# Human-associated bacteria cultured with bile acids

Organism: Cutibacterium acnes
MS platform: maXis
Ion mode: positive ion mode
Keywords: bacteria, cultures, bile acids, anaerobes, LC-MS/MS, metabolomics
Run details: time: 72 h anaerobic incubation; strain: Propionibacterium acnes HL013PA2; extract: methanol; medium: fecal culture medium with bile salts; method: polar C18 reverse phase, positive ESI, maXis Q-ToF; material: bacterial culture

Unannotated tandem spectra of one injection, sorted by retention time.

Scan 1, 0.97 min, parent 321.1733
> 30 %: 261.1223 | 10–30 %: 155.0805 175.1202 233.1281 249.1444 262.1270 303.1462 321.1771 | ≤ 10 %: 86.0983 98.0610 110.0692 117.0664 127.0864 129.1000 136.0775 169.0970 187.1442 216.1019 255.1431 275.0569 305.1637 312.1637

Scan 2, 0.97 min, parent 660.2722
> 30 %: 246.1340 | 10–30 %: 97.0291 152.0574 200.1267 218.1391 228.1195 247.1345 264.1440 378.1750 | ≤ 10 %: 112.0495 115.0387 132.1012 133.0500 179.0864 184.1321 211.0582 247.0802 340.1545 396.1852 523.7464 596.2538 642.2694

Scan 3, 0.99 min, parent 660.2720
> 30 %: 246.1348 | 10–30 %: 115.0380 200.1283 264.1430 378.1775 | ≤ 10 %: 84.0810 97.0270 133.0516 152.0574 171.0789 201.1282 210.1106 218.1409 228.1184 229.0663 247.1342 248.1356 312.1680 332.1718 352.1028 379.1813 523.7408

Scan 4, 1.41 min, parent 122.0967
> 30 %: 77.0391 79.0540 103.0545 105.0702 | 10–30 %: 78.0420 95.0497 106.0727 120.0868 | ≤ 10 %: 78.9805 80.0621 81.9381 83.0610 105.0442 122.0964

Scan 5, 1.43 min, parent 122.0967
> 30 %: 77.0375 79.0540 103.0539 105.0698 | 10–30 %: 80.0543 95.0498 104.0599 105.0474 106.0720 | ≤ 10 %: 78.9859 81.0325 90.9463 93.0667 96.0506 96.9940 97.0740 99.9477 100.9436 104.9834 109.9436 118.0645 120.0816

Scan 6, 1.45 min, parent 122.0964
> 30 %: 77.0393 79.0544 95.0484 103.0539 105.0701 | 10–30 %: 106.0746 | ≤ 10 %: 78.0445 78.9860 80.0592 81.0326 81.9369 91.0560 92.8998 93.0707 97.0049 99.9503 104.0598 105.0467 106.0505

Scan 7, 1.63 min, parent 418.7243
> 30 %: 136.0620 155.0814 | 10–30 %: 86.0968 101.0688 127.0894 141.0228 158.0494 171.0789 173.1311 185.0931 208.1042 215.0114 215.1410 217.1169 266.0774 266.1565 276.1083 283.1379 312.1833 330.0588 349.0477 364.1699

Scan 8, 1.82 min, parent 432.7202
> 30 %: 217.1180 280.1175 | 10–30 %: 86.0963 130.0882 144.0781 187.1099 234.1116 235.1148 252.1201 262.1129 281.1214 | ≤ 10 %: 127.0855 143.0795 166.0904 198.0871 224.9612 261.1490 263.1049 282.8960 337.0507 363.1827 412.1588

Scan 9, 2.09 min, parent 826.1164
> 30 %: 188.0707 622.0276 | 10–30 %: 205.0974 623.0269 | ≤ 10 %: 132.0798 146.0578 189.0745 206.1027 622.9756 624.0443

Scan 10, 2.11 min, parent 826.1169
> 30 %: 188.0717 622.0281 | 10–30 %: 623.0319 | ≤ 10 %: 189.0717 205.0981 540.0149 541.0071

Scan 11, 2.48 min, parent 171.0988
> 30 %: 169.0759 | 10–30 %: 115.0527 | ≤ 10 %: 78.9987 85.0856 94.9922 96.9960 98.0502 122.9729 137.0257 142.0233 142.0666 145.0813 148.0771 168.0785

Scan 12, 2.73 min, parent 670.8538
> 30 %: 173.1282 201.1225 300.1907 634.3325 | 10–30 %: 217.1353 219.1525 245.1281 270.1212 301.1966 502.2708 521.2644 521.7652 635.3354 | ≤ 10 %: 120.0804 255.1685 302.1548 317.6713 435.2581 463.2513 464.2588 480.2592 532.3073

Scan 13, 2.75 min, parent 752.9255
> 30 %: 84.0451 120.0800 197.0918 215.1445 226.1195 230.1113 260.1259 261.1319 286.1403 316.1884 340.1602 341.1817 344.1820 414.1941 450.1659 453.2455 465.2302 594.6380 620.3463 635.3281 653.3698 709.4339

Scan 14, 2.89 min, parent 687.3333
> 30 %: 86.0963 229.1525 | 10–30 %: 110.0699 137.0570 160.0963 197.1321 212.1011 216.1053 217.0745 221.0939 230.1532 270.1077 299.1326 311.1410 328.1253 440.2552 442.3192 463.2058 485.8104 490.2285 598.6811 667.1457

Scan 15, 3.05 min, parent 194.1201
> 30 %: 107.0489 135.0436 | 10–30 %: 154.0740 | ≤ 10 %: 76.9276 79.0503 84.9602 133.0689 136.0493 136.0994 146.0571 149.1108 150.1167 151.1248 157.0207 162.0107 164.9658 180.9003 194.1235

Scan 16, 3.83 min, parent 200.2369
> 30 %: 200.2354 | 10–30 %: 91.0535 116.1447 144.0831 158.9642 176.9761 189.8704 | ≤ 10 %: 76.9285 85.1023 96.9590 103.9531 106.0608 110.9617 132.9922 142.9581 158.9275 159.9741 173.9716 175.0275 178.9723 194.9945 196.9478

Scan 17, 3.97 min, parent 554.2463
> 30 %: 554.2448 | 10–30 %: 536.2319 | ≤ 10 %: 188.1075 210.9691 231.1166 271.1311 276.8177 366.1770 366.2439 373.2174 405.3419 431.1481 461.9035 484.2616 485.1106 500.2065 507.3613 514.3442 518.2250 537.2450 538.2386 551.4029

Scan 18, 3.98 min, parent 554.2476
> 30 %: 554.2467 | 10–30 %: 536.2346 | ≤ 10 %: 142.9499 183.1156 198.1187 217.1165 229.0412 287.1372 318.2201 338.2473 379.9623 451.1102 465.2437 484.2569 500.2054 501.2041 505.2062 506.2444 518.2322 520.2729 525.0368 537.2354

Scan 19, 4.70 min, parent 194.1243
> 30 %: 107.0488 135.0431 | ≤ 10 %: 77.0373 84.9616 95.0314 107.0254 116.0625 121.1029 136.0397 137.0473 149.1077 160.9219 167.0925 192.1115

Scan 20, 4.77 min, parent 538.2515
> 30 %: 538.2504 | ≤ 10 %: 156.0793 184.0697 194.9366 233.1592 248.9167 261.0475 271.9094 285.3187 323.7896 346.0241 354.8688 356.2633 376.7988 378.1942 396.9965 502.2368 503.2243 520.1937 520.2375 536.5441

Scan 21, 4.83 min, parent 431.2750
> 30 %: 431.2774 | 10–30 %: 429.2560 | ≤ 10 %: 80.9475 84.0815 90.9770 98.9738 111.0049 119.0832 120.0909 158.9662 161.0146 187.1412 198.1074 226.9532 252.9243 257.0825 273.0948 323.0049 325.0750

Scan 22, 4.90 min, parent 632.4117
> 30 %: 355.2639 356.2667 | 10–30 %: 373.2738 431.2778 447.2426 465.2525 | ≤ 10 %: 159.1172 245.1526 337.2552 357.2635 374.2755 419.2631 419.7646 428.2740 429.2395 432.2834 448.2437 466.2572 483.2593

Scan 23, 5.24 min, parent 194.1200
> 30 %: 107.0490 135.0441 | 10–30 %: 136.0441 136.0860 149.0828 | ≤ 10 %: 76.9259 79.0559 98.0601 98.9867 107.9299 134.0614 151.0870 171.0155 176.0650

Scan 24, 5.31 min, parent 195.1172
> 30 %: 107.0483 135.0439 | 10–30 %: 82.9331 98.0585 136.0469 136.9389 | ≤ 10 %: 76.9270 79.0550 81.0710 108.0537 141.9688 150.8699 151.0654 156.9560

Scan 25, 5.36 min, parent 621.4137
> 30 %: 540.0070 558.0211 | 10–30 %: 287.9478 289.9431 310.9438 393.9730 413.9941 415.9692 455.9913 475.9898 477.9944 478.9928 494.0017 496.0075 541.0070 560.0114 | ≤ 10 %: 268.9819 270.0112 331.9545 352.9575 373.9631 542.0289

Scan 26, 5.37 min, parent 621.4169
> 30 %: 477.9865 540.0046 | 10–30 %: 158.9634 289.9443 331.9528 393.9793 395.9647 415.9705 455.9898 475.9906 558.0154 621.4133 | ≤ 10 %: 204.9735 267.9388 268.9242 287.9481 349.9709 351.9678 373.9664 386.9934 478.9804 541.0042

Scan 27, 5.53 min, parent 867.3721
> 30 %: 453.1662 454.1728 | 10–30 %: 455.1684 | ≤ 10 %: 437.1904 456.1812

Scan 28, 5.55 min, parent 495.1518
> 30 %: 437.1950 | 10–30 %: 83.0617 124.9893 438.2045 439.2031 | ≤ 10 %: 94.9824 119.0877 128.9523 185.0127 192.9389 261.1052 273.0753 285.0745 291.9463 307.1498 313.1056 321.0044 354.9559 381.2230 453.1528 453.2739 471.1691

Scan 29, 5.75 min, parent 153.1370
> 30 %: 153.1384 | ≤ 10 %: 90.8976 92.8995 105.0725 105.9494 116.9317 122.9874 127.0863

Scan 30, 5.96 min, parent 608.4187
> 30 %: 357.2787 358.2797 | 10–30 %: 412.2719 431.2448 449.2555 467.2686 | ≤ 10 %: 163.1448 195.1360 215.1782 243.1776 243.2095 247.1724 249.1855 261.1825 321.2520 339.2704 359.2836 394.2655 403.2665 414.2431 421.2877 450.2561

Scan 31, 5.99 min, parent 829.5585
> 30 %: 437.2647 | 10–30 %: 184.0724 437.1931 438.2665 | ≤ 10 %: 415.2823 433.2717 435.2587 438.1997 439.1973 439.2750 455.2804 625.2076 736.7910 767.5634 829.5513

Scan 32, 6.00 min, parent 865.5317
> 30 %: 473.2390 475.2386 | 10–30 %: 437.2646 438.2680 474.2464 | ≤ 10 %: 80.9475 82.9478 125.0051 174.1292 419.2301 425.2034 449.2504 473.3798 476.2338 478.2063 478.3095 544.9877 546.1624 622.2791 647.1890 705.1307 827.5370

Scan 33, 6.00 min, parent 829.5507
> 30 %: 437.2641 | 10–30 %: 184.0702 437.1974 438.2665 829.5590 | ≤ 10 %: 264.2733 357.2713 365.2608 415.2800 416.2840 438.1947 439.2055 439.2729 455.2579 493.0775 588.8652 757.5115 825.5513

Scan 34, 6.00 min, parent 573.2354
> 30 %: 437.2639 | 10–30 %: 183.0640 185.1274 413.2365 438.2715 505.2521 | ≤ 10 %: 142.9412 239.1016 245.9775 253.1715 264.9273 272.7191 300.8991 431.2375 432.2474 449.2472 451.9655 455.2658 459.1346 467.2589 529.1462 529.2319

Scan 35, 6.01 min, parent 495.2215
> 30 %: 437.2644 | 10–30 %: 336.1015 438.2640 495.2199 | ≤ 10 %: 97.0780 131.0874 169.0992 208.1952 246.1518 265.2772 277.2178 347.1709 377.1485 392.2240 395.2300 419.2202 431.1884 431.2510 437.2059 439.2670 478.2722 493.0341

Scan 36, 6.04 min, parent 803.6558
> 30 %: 184.0744 415.2820 | 10–30 %: 416.2834 433.2934 | ≤ 10 %: 86.0951 121.0991 129.1002 158.9641 181.0958 185.0752 250.9808 264.9238 355.2674 415.2229 419.9361 429.0397 431.2627 542.3193 568.7706 632.1373 680.9730 683.1324

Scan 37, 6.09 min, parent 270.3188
> 30 %: 173.0492 177.0709 179.0196 186.2263 199.9724 210.1852 232.0827 257.0848 268.2675

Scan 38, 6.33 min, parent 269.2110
> 30 %: 133.0639 186.2206 | 10–30 %: 95.0820 139.0790 142.9467 150.9595 155.0679 186.1940 187.2236 198.1586 209.0941 213.0406 229.0564 261.7456

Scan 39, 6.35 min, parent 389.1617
> 30 %: 211.0266 229.0350 247.0440 323.0774 | 10–30 %: 91.0525 248.0537 249.0454 287.0546 305.0671 324.0778 387.3710 | ≤ 10 %: 135.0807 186.9587 212.0209 230.0278 231.0329 270.0466 279.2057 325.0829 327.2273 386.2551 387.3110

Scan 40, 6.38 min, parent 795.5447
> 30 %: 124.9986 184.0742 795.5456 | 10–30 %: 184.9793 310.9190 318.9809 363.1822 392.8897 398.8906 608.2051 614.5797 618.1183 626.5925 731.3232 738.5745 787.7795 | ≤ 10 %: 134.1067 256.9144 454.9666 589.0396 594.7545 598.4031

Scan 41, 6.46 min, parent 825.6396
> 30 %: 184.0737 | 10–30 %: 642.5728 643.5858 766.5694 | ≤ 10 %: 125.0040 146.9794 158.9639 164.9932 166.0652 264.2683 294.2849 354.9007 414.8836 450.2166 454.1060 557.1744 616.8024 640.5941 644.5835 764.4124 767.5792 825.6499

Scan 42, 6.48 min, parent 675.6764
> 30 %: 200.9522 | 10–30 %: 97.0971 219.9718 226.9507 321.3130 412.9788 672.4590 672.6136 | ≤ 10 %: 137.1281 148.9354 198.1872 218.0838 251.2442 303.3036 320.8600 337.2296 382.3946 394.9086 466.8569 643.9033 672.5190 673.6493

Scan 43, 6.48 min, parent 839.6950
> 30 %: 184.0740 226.9510 654.6198 656.5953 778.6000 780.5920 | 10–30 %: 86.0968 362.9229 430.9048 435.7525 653.5886 779.6188 781.5775 837.4036 837.6848 | ≤ 10 %: 252.8797 366.1416 498.8230 537.4828 657.5833 703.6873 779.4729

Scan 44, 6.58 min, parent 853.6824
> 30 %: 184.0734 670.6140 671.6313 794.6019 795.6038 853.6858 | 10–30 %: 135.0051 184.8990 336.9479 377.2491 378.9188 396.9998 446.8983 630.6235 668.6036 673.6155 755.3345 792.5908 793.6009 821.0293 850.6874 851.6593

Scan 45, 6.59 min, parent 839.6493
> 30 %: 184.0715 654.6182 655.6223 656.6021 778.6083 780.5828 837.6821 | 10–30 %: 226.9538 336.9243 362.9312 430.9095 657.6031 658.5916 725.1266 779.6139 781.5948 | ≤ 10 %: 86.0943 162.0798 210.0484 360.8749 386.7683 690.4576

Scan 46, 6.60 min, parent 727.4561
> 30 %: 184.0753 727.4570 | 10–30 %: 320.8595 | ≤ 10 %: 125.0003 174.9598 200.9515 216.9240 226.9496 279.9128 321.2301 329.2062 352.7947 354.3343 380.9493 388.8489 456.8372 492.2936 542.4775 552.8742 667.4794 672.6094 673.4370

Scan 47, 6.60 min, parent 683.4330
> 30 %: 683.4301 | 10–30 %: 681.3527 | ≤ 10 %: 87.0429 184.0661 216.9201 240.9081 265.2712 305.1845 345.2380 346.2390 356.0599 421.2432 430.8304 455.2710 472.8250 487.2937 523.9969 597.3253 615.2415 615.3958 647.4331 680.4713

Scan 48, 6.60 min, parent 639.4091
> 30 %: 639.4094 | 10–30 %: 120.0006 128.9522 253.2687 553.3070 635.4554 | ≤ 10 %: 153.0857 222.0914 227.8795 228.9485 236.1021 262.8646 264.2733 265.2546 283.2602 286.1765 288.1727 358.0365 360.3200 370.8025 392.7884 636.4439

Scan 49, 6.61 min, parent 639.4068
> 30 %: 264.2664 639.4084 | 10–30 %: 226.9485 265.2697 636.1497 | ≤ 10 %: 110.0933 158.9660 162.0591 164.9307 184.8854 200.9529 263.9059 281.1589 310.9348 326.9283 336.9182 337.1166 376.3286 485.3215 635.4256 636.3992 637.1073

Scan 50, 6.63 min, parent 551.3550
> 30 %: 551.3544 | ≤ 10 %: 81.0698 89.0592 147.1135 156.0717 184.0710 184.8895 195.1733 199.0939 247.2228 252.2739 280.2665 282.2741 345.1974 345.2372 391.9791 437.1993 481.1490 508.1703 533.5646 535.5261 548.8642

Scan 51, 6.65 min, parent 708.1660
> 30 %: 184.0732 200.9533 708.1557 | 10–30 %: 83.0569 144.0807 158.9685 189.1647 216.2459 268.9663 271.1708 277.1636 294.8658 300.9224 310.9313 382.3463 438.2143 439.1645 448.8312 469.3023 593.2842 705.4268 705.4850

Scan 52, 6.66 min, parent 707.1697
> 30 %: 184.0739 707.1641 | 10–30 %: 90.9750 124.9989 226.9537 227.9445 282.0424 312.2188 346.8202 352.8043 366.9347 409.2957 424.3856 550.7589 565.5739 705.6091 | ≤ 10 %: 124.9715 264.1863 334.8525 383.3484 410.3330 703.6395

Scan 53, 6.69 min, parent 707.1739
> 30 %: 184.0733 707.1752 | 10–30 %: 226.9491 664.4744 | ≤ 10 %: 123.0433 200.9660 238.9281 268.9679 282.2767 337.0406 362.9167 368.1268 436.8680 438.1895 453.7443 472.8922 565.3704 566.5591 567.5577 672.9348 686.9481 703.6196

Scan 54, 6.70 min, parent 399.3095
> 30 %: 399.3091 | 10–30 %: 82.0680 | ≤ 10 %: 81.0712 97.0965 128.9524 146.0587 184.0760 253.2180 264.2726 267.2216 329.2528 357.2875

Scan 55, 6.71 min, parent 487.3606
> 30 %: 487.3573 | 10–30 %: 80.9464 90.9754 148.0362 158.9698 181.1315 226.9500 294.9300 438.2751 484.3999 | ≤ 10 %: 184.8832 194.0789 224.8847 283.1308 305.1370 311.2966 320.1171 344.8252 363.8990 370.3471 416.9709 485.4159

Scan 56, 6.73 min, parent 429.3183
> 30 %: 90.9774 158.9613 429.3173 | 10–30 %: 226.9573 | ≤ 10 %: 128.9534 175.0346 176.1508 215.1172 266.0201 315.1963 363.2345 372.2906 427.3039

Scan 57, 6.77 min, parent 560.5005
> 30 %: 560.5059 | 10–30 %: 95.0883 279.2749 280.2815 | ≤ 10 %: 90.9768 91.0547 128.9563 148.9383 158.9560 174.9511 175.1480 216.9365 226.9508 227.0132 251.1279 277.2141 292.3125 341.3116 359.1040 410.7538 486.3337 550.0058

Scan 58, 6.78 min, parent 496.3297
> 30 %: 90.9769 158.9634 226.9511 496.3331 | 10–30 %: 82.9464 83.0575 137.0603 217.9703 406.3476 451.3335 | ≤ 10 %: 83.0080 126.0673 159.9633 302.2127 317.6741 361.3206 433.3120 437.4063 447.3506 453.3389 480.3820 493.4362

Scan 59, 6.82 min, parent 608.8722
> 30 %: 200.9508 | 10–30 %: 226.9485 | ≤ 10 %: 128.9561 158.9654 202.9560 205.0160 252.8726 253.1380 263.8684 264.1664 267.0057 303.1689 336.9009 336.9276 336.9851 393.3307 429.2826 446.9091 482.3894 605.5657 606.3961 606.4421

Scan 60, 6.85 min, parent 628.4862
> 30 %: 560.4987 561.5011 | 10–30 %: 158.9653 213.0100 221.0794 264.2701 291.9197 445.3578 562.5140 592.8891 625.4567 625.6294 | ≤ 10 %: 90.9796 128.9556 132.9857 176.0724 264.9323 268.9494 274.0180 281.2564 548.9041 626.2948

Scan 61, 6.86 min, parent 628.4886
> 30 %: 560.5018 | 10–30 %: 226.9519 561.5089 562.5074 | ≤ 10 %: 90.9753 156.9861 158.9595 163.1526 164.9307 216.9389 217.0812 244.8409 264.2672 282.3025 291.2019 319.2316 346.7918 443.2926 499.2961 560.2883 561.3958 625.3055

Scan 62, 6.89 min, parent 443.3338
> 30 %: 443.3336 | ≤ 10 %: 128.9539 184.8855 186.1333 211.0853 215.0287 222.9084 233.1101 262.8663 342.1801 362.1949 441.3132

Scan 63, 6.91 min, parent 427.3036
> 30 %: 90.9758 158.9652 427.2994 | 10–30 %: 162.9135 189.0132 226.9516 | ≤ 10 %: 184.8878 190.9017 202.8894 223.0252 235.9486 242.8505 273.1306 290.0460 315.2243 365.2423
